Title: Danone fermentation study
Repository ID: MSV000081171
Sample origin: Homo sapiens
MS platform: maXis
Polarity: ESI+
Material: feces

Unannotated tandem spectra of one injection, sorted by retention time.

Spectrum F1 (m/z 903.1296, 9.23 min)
strong (>30%): 903.1271
medium (5-30%): 226.9519 873.5992 874.1081 900.1510 901.6132
weak (<5%): 87.0429 157.1285 158.9635 186.1200 362.9320 447.2993 561.3738 563.3769 587.5453 621.4192 679.4619 860.7812 872.0928 873.0996 874.0311 874.4435 874.6104 875.1028 880.9573 899.6433 900.6520 901.1494

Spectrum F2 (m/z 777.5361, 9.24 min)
strong (>30%): 777.5400
medium (5-30%): 184.8923 226.9532 775.5628
weak (<5%): 99.0887 101.0982 163.0037 200.9530 250.8882 252.8774 264.1826 268.9414 271.1547 304.9747 322.2202 352.8010 398.7530 423.3826 437.2926 585.4434 698.4688 703.3937 756.5073 757.0118 763.6930 769.4964 775.0554 775.6949

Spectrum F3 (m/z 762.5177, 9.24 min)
strong (>30%): 762.5081
medium (5-30%): 101.0733 157.1065 184.8913 186.1269 226.9515 284.8092 331.2176 352.9003 362.9222 438.2860 467.3076 488.7786 488.8820 525.3595 582.9011 624.8538 733.9431 737.4853 739.5201 739.6908 740.0246 760.0413 760.5390
weak (<5%): 567.3807 712.4017

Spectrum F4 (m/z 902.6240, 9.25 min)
strong (>30%): 902.6245
medium (5-30%): 873.6025 900.6516
weak (<5%): 117.0892 158.9663 175.1287 226.9507 233.1717 362.9235 430.9099 505.3351 566.8918 587.5459 588.5454 621.4170 777.5538 838.8343 872.5972 874.1028 874.6039 875.1014 880.6081 898.9515 899.5396 899.6401 899.9551 900.1633 900.2799

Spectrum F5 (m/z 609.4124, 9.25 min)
strong (>30%): 609.4154
weak (<5%): 158.9693 175.1311 184.8915 247.8272 273.1866 285.8584 325.2186 337.1025 380.2491 389.2494 429.2831 447.2959 570.5027 590.0709 604.5612 606.3932 607.3370 607.3791

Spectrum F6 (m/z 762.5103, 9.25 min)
strong (>30%): 762.5145
medium (5-30%): 226.9509 740.0106
weak (<5%): 90.9781 99.0838 101.0701 117.0903 158.9639 184.8897 235.1616 344.8982 353.8091 400.9523 420.8876 438.2981 496.3248 505.3276 739.5264 745.1937 757.0558 758.8684 758.9896 759.1878 760.0287 760.5339 760.5709

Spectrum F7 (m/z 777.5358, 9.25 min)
strong (>30%): 777.5338
medium (5-30%): 158.9645 226.9538 775.5522
weak (<5%): 90.9745 129.9879 164.1118 200.9537 216.9232 230.1452 235.0645 271.1476 282.8243 294.9400 298.0527 352.8055 374.8103 411.2754 562.4469 685.0156 770.1474 774.1581 774.2144 774.5107 775.0536 775.2816 775.8907 776.0155

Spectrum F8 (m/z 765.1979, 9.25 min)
strong (>30%): 762.5151 763.0138 763.5165 765.1951
medium (5-30%): 101.0718 226.9513 430.9095 744.8406 762.8832 763.2053
weak (<5%): 81.0322 99.0808 101.0973 115.0748 158.9629 342.2194 371.2315 438.2952 445.2715 447.3003 564.3735 583.3915 739.5069 740.0034 740.5109 762.1365 762.4178 762.6135

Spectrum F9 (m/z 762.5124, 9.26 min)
strong (>30%): 762.5123
medium (5-30%): 101.0708 157.1230 226.9496 233.1735 760.0455 760.5385
weak (<5%): 175.1336 216.9193 352.7943 362.9269 430.9114 438.7830 460.9864 467.3113 496.3305 555.3911 619.4116 679.4617 727.9724 737.4904 740.5140 756.8705 758.5240 759.8542

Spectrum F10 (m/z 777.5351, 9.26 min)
strong (>30%): 777.5369
medium (5-30%): 773.5198 775.5660
weak (<5%): 99.0790 158.9623 186.1217 200.1203 217.0977 226.9527 244.1639 302.9798 352.7953 366.8773 369.2258 400.9021 414.7698 439.8730 583.3459 720.3734 740.7317 753.8549 756.5136 773.9821 774.1912 774.7113 775.0554 775.9961

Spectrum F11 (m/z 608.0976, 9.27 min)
strong (>30%): 117.0910 157.1212 248.1589 302.2032 306.1973 325.2167 331.2159 389.2518 439.2862 467.3081 538.5115 563.3818 605.3765 605.4238

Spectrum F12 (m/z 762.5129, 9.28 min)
strong (>30%): 762.5129
medium (5-30%): 157.1252 226.9516 760.0269 760.5337
weak (<5%): 101.0698 117.0934 158.9620 313.1870 331.2088 352.8037 362.9264 383.2674 430.9149 447.2971 467.8100 556.7562 679.4657 710.5022 727.9791 737.5062 739.5073 740.0035 757.1987 759.1881 759.5048

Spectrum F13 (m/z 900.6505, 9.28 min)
strong (>30%): 226.9492 563.3779 900.6462
medium (5-30%): 117.0948 233.1682 331.2082 389.2510 447.2865 498.8954 505.3315 506.3363 561.3596 564.3806 587.5481 621.4185 677.4333 679.4648 680.4570 737.5008 738.4989 795.5488 796.5407 853.5720 873.0823 896.0959 898.0897

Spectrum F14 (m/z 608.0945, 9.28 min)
strong (>30%): 99.0776 101.0955 186.1249 244.1615 247.8322 248.1626 273.1887 302.2107 389.2521 438.2897 445.2784 496.3267 503.3156 505.3342 525.3619 563.3730 603.4129

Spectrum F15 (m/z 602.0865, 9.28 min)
strong (>30%): 81.0317 117.0906 158.9616 175.1351 186.1262 226.9495 247.8313 302.2069 380.2424 467.3128 599.4021 600.0588
medium (5-30%): 99.0825 227.8091 273.1876 362.9293 389.2543 409.2722 409.7688 430.9169 438.2935 447.2978 496.3333 563.3749 564.3769 599.4860 599.7332 600.4053

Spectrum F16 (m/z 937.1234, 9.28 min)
strong (>30%): 902.6238 903.1269 903.6328
medium (5-30%): 226.9504 901.6118 902.1136 904.1266 904.6170 937.1329
weak (<5%): 162.9991 287.1429 362.9260 379.7833 430.9147 468.1700 519.3170 563.3672 583.4346 864.6748 872.5826 884.7462 893.8080 902.4819 903.5439 932.1308 932.6223 933.5857 933.6922

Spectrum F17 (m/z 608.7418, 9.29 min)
strong (>30%): 608.7417
medium (5-30%): 81.0315 247.8276 267.1757 305.8712 389.2458
weak (<5%): 115.0768 117.0907 186.1203 215.1427 226.9491 228.8158 302.2130 313.1977 336.9221 380.2387 409.2673 429.2851 447.2907 487.3220 505.3314 563.3804

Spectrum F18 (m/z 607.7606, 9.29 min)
strong (>30%): 117.0889 157.1020 175.1320 186.1241 215.1442 233.1745 248.1654 267.1761 273.1818 331.2080 389.2519 409.2616 438.2922 445.2782 447.2870 467.3038 505.3332 563.3777 604.3909 605.3974

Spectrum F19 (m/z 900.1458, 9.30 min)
strong (>30%): 226.9521 505.3312 563.3785 737.5008 795.5455 900.1461
medium (5-30%): 99.0791 117.0890 184.8877 302.2048 313.1942 329.1947 387.2358 389.2510 430.9105 445.2719 447.2929 506.3348 561.3613 564.3879 587.5465 621.4227 622.4171 679.4623 680.4589 796.5550 853.5831 872.5785

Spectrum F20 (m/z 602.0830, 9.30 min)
strong (>30%): 226.9499 599.3927 599.7318 600.0642
medium (5-30%): 81.0305 81.0682 90.9760 99.0796 158.9633 175.1310 186.1236 228.8178 233.1716 244.1698 247.8254 267.1733 273.1829 342.7216 362.9238 380.2512 389.2543 438.2860 447.2932 467.3205 503.3307 525.8447 563.3756 600.4012

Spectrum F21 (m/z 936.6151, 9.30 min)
strong (>30%): 902.6240 903.1277 903.6273
medium (5-30%): 226.9519 901.6249 902.1056 904.1263 904.6409 932.6262
weak (<5%): 184.8887 216.9241 298.9695 430.9158 598.8270 634.8641 702.8873 881.3408 901.5188 901.5552 902.4387 902.7249 902.9604 903.2279 903.3965 905.1184 933.6320 933.6816 936.6283

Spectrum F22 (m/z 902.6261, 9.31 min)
strong (>30%): 902.6262
weak (<5%): 389.2541 447.3011 505.3361 563.3761 621.4187 679.4633 737.5013 853.5862 873.0869 900.1470 900.6497

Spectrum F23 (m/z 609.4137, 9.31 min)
strong (>30%): 609.4144
weak (<5%): 117.0916 186.1244 247.8289 255.1537 313.1993 344.9057 389.2469 505.3356 563.3781

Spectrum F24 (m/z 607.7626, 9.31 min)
strong (>30%): 117.0909 157.1193 175.1326 186.1212 215.1479 247.8298 267.1813 286.8583 305.8698 313.1961 329.1944 371.2339 389.2525 409.2701 438.2858 447.2918 505.3343 525.3536 563.3754 602.0798

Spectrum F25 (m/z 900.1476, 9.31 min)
strong (>30%): 621.4222 679.4626 900.1533
medium (5-30%): 87.0448 99.0781 101.0927 175.1351 226.9515 313.1966 329.1925 331.2087 389.2511 447.2911 503.3192 505.3418 561.3559 563.3818 564.3782 622.4186 680.4728 737.4991 738.4990 793.5375 795.5397 796.5493 853.5848 872.5634 887.6244

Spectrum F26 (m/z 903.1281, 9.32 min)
strong (>30%): 903.1282
medium (5-30%): 901.6216
weak (<5%): 447.2901 621.4165 737.5033 853.5909 872.5794 900.1476 900.6495 901.1520

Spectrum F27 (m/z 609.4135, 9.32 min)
strong (>30%): 609.4151
weak (<5%): 81.0317 117.0927 186.1263 215.1436 244.1664 247.8296 248.1668 267.1813 325.2198 331.2128 380.2431 389.2512 447.2918 467.3104 505.3366 563.3810

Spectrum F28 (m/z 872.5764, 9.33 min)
strong (>30%): 872.5794
medium (5-30%): 849.5771 850.0804 870.6030
weak (<5%): 87.0419 158.9622 197.1151 203.1299 226.9505 316.2140 359.1994 362.9268 371.2383 430.9118 515.3312 634.8687 707.4579 735.4785 799.5289 820.5629 821.0595 821.5356 827.0744 827.6052 850.5841 851.0942 858.5889 870.1003

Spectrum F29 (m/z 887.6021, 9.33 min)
strong (>30%): 887.6031
medium (5-30%): 273.1867 505.3399 621.4259 864.6011 865.0956 885.1215 885.6315
weak (<5%): 101.0956 115.0747 117.0922 175.1327 226.9504 244.1652 302.2106 331.2257 447.2933 563.3771 622.4198 679.4493 680.4681 737.5107 738.5183 795.5364 796.5529 835.5677 853.5840 865.6069

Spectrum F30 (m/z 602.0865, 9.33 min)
strong (>30%): 226.9511 599.3995 599.7341 600.0706
medium (5-30%): 81.0310 117.0916 158.9632 175.1291 186.1250 215.1425 228.8139 247.8304 267.1769 273.1857 302.2101 380.2474 389.2523 409.2626 409.7627 438.2880 447.2921 467.3110 496.3262 505.3285 563.3812 598.7291 599.0643 600.4003

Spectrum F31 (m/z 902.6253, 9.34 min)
strong (>30%): 902.6256
weak (<5%): 505.3338 563.3738 621.4187 679.4581 737.5070 795.5394 872.5809 873.0880 900.1477 900.6483

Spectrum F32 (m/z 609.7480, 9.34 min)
strong (>30%): 609.7487
weak (<5%): 81.0313 117.0923 186.1245 215.1443 247.8313 267.1727 286.8593 389.2496 447.2938 505.3337 563.3780

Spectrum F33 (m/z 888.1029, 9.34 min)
strong (>30%): 888.1050
medium (5-30%): 117.0903 273.1905 447.2935 679.4643 864.5923 865.1012 885.1256 886.5979
weak (<5%): 157.1268 175.1326 244.1663 302.2084 331.2238 389.2635 505.3344 561.3640 563.3747 619.4030 621.4164 680.4685 737.5034 795.5529 853.5903 865.6033 866.0992 885.6173 886.1224

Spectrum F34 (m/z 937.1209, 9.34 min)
strong (>30%): 902.6261 903.1287 903.6282
medium (5-30%): 901.6118 902.1188 904.1293 904.6306
weak (<5%): 226.9508 294.9361 430.9087 893.5965 902.4415 903.4242 904.0090 904.4122 905.1426 913.5983 914.1183 932.6424 933.6985 934.9932 937.1210

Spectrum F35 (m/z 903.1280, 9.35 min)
strong (>30%): 903.1274
medium (5-30%): 901.6207
weak (<5%): 505.3370 737.5017 872.5734 873.0845 900.1483 900.6501 901.1501

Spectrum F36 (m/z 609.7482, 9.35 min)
strong (>30%): 609.7487
weak (<5%): 186.1234 244.1647 247.8318 389.2516 409.2711 438.2892 447.2929 505.3352 563.3794

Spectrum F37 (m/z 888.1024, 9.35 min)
strong (>30%): 888.1058
medium (5-30%): 117.0903 273.1862 679.4557 864.5958 865.0983 885.1223 885.6279 886.5970
weak (<5%): 115.0759 157.1231 186.1229 215.1437 226.9507 244.1657 302.2047 331.2301 360.2506 445.2784 447.2928 505.3353 563.3849 621.4207 737.4967 738.5058 795.5533 853.5850 865.6000

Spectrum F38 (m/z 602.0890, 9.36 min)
strong (>30%): 247.8304 599.3992 599.7350 600.0684
medium (5-30%): 81.0319 117.0890 158.9648 186.1252 215.1435 226.9463 248.1700 267.1777 273.1797 286.8625 331.2081 371.2414 389.2532 409.2686 437.2810 438.2851 438.7962 447.2953 467.3066 467.8151 496.3343 505.3379 563.3761 600.4077

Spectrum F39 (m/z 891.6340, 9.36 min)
strong (>30%): 887.6063 888.1048 888.6044
medium (5-30%): 117.0900 175.1323 244.1662 273.1908 331.2227 447.2956 505.3373 563.3774 621.4180 679.4667 737.5040 864.6041 865.1030 889.1031 889.6058
weak (<5%): 186.1237 215.1438 233.1758 302.2115 360.2513 389.2496 448.2979 622.4224 795.5440 865.6006

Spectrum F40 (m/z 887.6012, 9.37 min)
strong (>30%): 887.6003
medium (5-30%): 117.0904 175.1342 864.5934 865.1056 885.1262 885.6282
weak (<5%): 99.0795 101.0971 186.1271 215.1445 226.9537 233.1733 244.1653 273.1842 302.2101 302.7120 389.2581 418.2879 447.2956 505.3409 563.3797 621.4209 679.4612 737.5041 795.5465 853.5818 865.5995

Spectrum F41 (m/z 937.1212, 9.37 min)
strong (>30%): 902.6241 903.1269 903.6268
medium (5-30%): 904.1290 904.6369
weak (<5%): 158.9589 226.9482 362.9209 430.9070 498.9049 634.8695 702.8632 872.5896 894.1254 901.6203 902.1249 902.4484 902.7933 902.9172 903.5387 903.9547 905.1119 905.5569 932.6608 933.1613 933.5897 933.6788 937.1313

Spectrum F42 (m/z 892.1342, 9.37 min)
strong (>30%): 888.1038 888.6051 889.1110
medium (5-30%): 101.0950 117.0906 175.1319 215.1417 226.9491 244.1670 273.1861 331.2275 389.2475 447.2946 505.3343 563.3744 564.3789 621.4158 679.4596 737.4980 738.4998 795.5516 853.5842 864.6052 865.0992 865.6028 887.6003 889.6129
weak (<5%): 302.2029

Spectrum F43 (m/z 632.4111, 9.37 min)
strong (>30%): 609.4116 609.7497 610.0817
medium (5-30%): 90.9755 158.9650 226.9501 430.9075 609.0715 610.4177 610.7476 629.0890 629.4252
weak (<5%): 184.8853 261.1107 294.9367 294.9565 326.8805 362.9323 551.7292 561.3586 586.5545 608.7441 608.8158 611.0891 611.7480 613.8053 628.7576 629.7546

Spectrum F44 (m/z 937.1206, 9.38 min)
strong (>30%): 902.6243 903.1259 903.6281
medium (5-30%): 226.9528 904.1255 904.6321 937.1280
weak (<5%): 158.9639 362.9229 634.8723 901.6246 902.0190 902.1140 902.4505 902.4877 904.0176 905.1282 913.6133 914.1104 932.6443 933.6583

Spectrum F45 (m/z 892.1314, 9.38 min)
strong (>30%): 888.1017 888.6042 889.1036
medium (5-30%): 117.0909 175.1324 186.1246 215.1447 226.9512 244.1653 273.1878 302.2061 331.2159 389.2480 447.2962 505.3363 563.3715 621.4157 679.4685 737.5104 795.5433 864.5955 865.0941 887.6026 889.6093
weak (<5%): 99.0798 233.1730 738.5026 866.1063

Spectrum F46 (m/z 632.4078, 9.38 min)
strong (>30%): 609.4110 609.7487 610.0820
medium (5-30%): 90.9773 158.9644 226.9514 609.0754 610.4144 610.7426 629.0907 629.4290 629.7602
weak (<5%): 175.1454 227.9524 283.2617 326.8794 362.9248 430.8913 489.2761 498.8974 548.9314 608.1448 608.7365 608.8893 609.5634 610.5568 611.4183 628.7579

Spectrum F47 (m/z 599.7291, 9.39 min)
strong (>30%): 226.9494 599.7310
medium (5-30%): 90.9762 99.0816 115.0751 117.0897 157.1025 158.9632 186.1230 215.1409 244.1621 247.8291 267.1758 302.2092 362.9255 380.2449 389.2486 409.2615 409.7596 438.2858 438.7810 445.2692 447.2884 467.3047 496.3315 525.3449 545.3714 563.3763

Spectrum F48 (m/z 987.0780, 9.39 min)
strong (>30%): 902.6208 903.1248 903.6258
medium (5-30%): 226.9501 904.1302 904.6306
weak (<5%): 90.9768 313.1956 327.0671 525.7492 609.7374 679.4608 682.8124 872.5591 901.6048 902.1212 902.4211 902.7723 903.2611 903.3077 903.4310 905.1290 959.6245 964.5854 983.0560 983.1468 984.0896 985.1581

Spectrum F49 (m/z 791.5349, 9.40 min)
strong (>30%): 791.5358
medium (5-30%): 81.0341 90.9762 158.9627 184.8908 216.9219 226.9527 252.8819 284.8163 430.9134 456.0592 488.8715 609.4213 747.4906 748.4868 764.5342 764.8651 765.1871 765.5234 768.5331 769.0234 777.9236 781.7131 787.5387 788.8879 789.0599 789.5249 789.6944

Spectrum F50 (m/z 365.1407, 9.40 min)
strong (>30%): 365.1362
medium (5-30%): 90.9758 158.9632 226.9501 363.2452
weak (<5%): 91.9820 129.9859 131.0450 146.0266 148.9855 161.0192 162.9975 163.0762 184.8889 197.9756 204.1027 226.9121 227.9470 237.0988 252.8702 297.0711 309.1705 320.8595 336.7422 363.1706

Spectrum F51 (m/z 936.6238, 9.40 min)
strong (>30%): 902.6243 903.1281 903.6279
medium (5-30%): 226.9513 904.1319 904.6437 932.1465 932.6624 933.1520
weak (<5%): 158.9628 320.8657 337.0989 362.9341 430.9122 464.9001 498.8993 634.8753 880.6380 901.6103 902.1041 902.7294 902.8226 902.9807 903.5333 904.0530 905.1074 933.6419 936.6183
